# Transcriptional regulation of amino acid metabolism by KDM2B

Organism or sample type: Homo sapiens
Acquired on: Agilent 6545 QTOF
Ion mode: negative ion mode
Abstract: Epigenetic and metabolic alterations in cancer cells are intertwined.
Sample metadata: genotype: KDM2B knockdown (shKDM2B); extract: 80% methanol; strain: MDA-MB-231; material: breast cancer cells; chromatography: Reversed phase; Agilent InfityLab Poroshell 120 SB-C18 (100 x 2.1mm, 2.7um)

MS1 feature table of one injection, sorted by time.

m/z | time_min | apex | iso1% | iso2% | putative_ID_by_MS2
454.1117 | 10.78 | 6.1e5 | 19 | 7 |
96.9682 | 10.79 | 4.3e5 | - | - |
264.9915 | 10.89 | 6.1e5 | - | - |
454.1118 | 10.94 | 1.6e7 | 22 | 7 |
476.0929 | 10.94 | 4.5e5 | 24 | 9 |
308.9985 | 10.94 | 4.1e5 | - | - |
296.9976 | 10.94 | 3.6e5 | 7 | - |
323.0139 | 10.94 | 3.4e5 | 10 | - |
201.1126 | 11.07 | 6.9e5 | 11 | - |
365.1177 | 11.09 | 1.0e6 | 18 | 4 |
201.1126 | 11.25 | 1.9e6 | 11 | - |
96.9682 | 11.28 | 4.0e5 | - | - |
723.4290 | 11.36 | 1.1e6 | 39 | 10 |
365.1177 | 11.39 | 4.7e5 | 18 | - |
341.0042 | 11.47 | 4.3e5 | - | - |
373.0107 | 11.80 | 4.3e5 | - | - |
291.0071 | 11.80 | 4.2e5 | - | - |
228.1601 | 11.90 | 3.5e6 | 13 | 1 |
259.0008 | 12.01 | 3.6e5 | - | - |
256.9854 | 12.03 | 5.6e5 | 7 | - |
221.0255 | 12.05 | 4.3e5 | - | - |
173.1175 | 12.19 | 5.2e5 | - | - |
370.9606 | 12.31 | 3.4e5 | 11 | - |
96.9682 | 12.34 | 3.8e5 | - | - |
215.1282 | 12.37 | 1.6e6 | - | - |
405.0168 | 12.38 | 3.4e5 | - | - |
401.0884 | 12.41 | 4.6e5 | 20 | - |
357.0615 | 12.53 | 6.6e5 | 21 | - |
514.2851 | 12.54 | 1.2e6 | 28 | 4 |
314.9885 | 12.55 | 6.9e5 | 7 | - |
251.1284 | 12.57 | 6.2e5 | 15 | - | C14H19O4-
193.0861 | 12.59 | 1.3e6 | 13 | - |
274.9764 | 12.63 | 3.7e5 | - | - |
881.5260 | 12.66 | 8.1e5 | 50 | 15 |
207.1020 | 12.67 | 9.6e5 | 14 | - |
251.0923 | 12.68 | 1.1e6 | 11 | - |
96.9682 | 12.75 | 3.4e5 | - | - |
253.1448 | 12.77 | 5.9e5 | 14 | - |
423.0083 | 12.87 | 3.6e5 | - | - |
391.0011 | 12.88 | 3.7e5 | - | - |
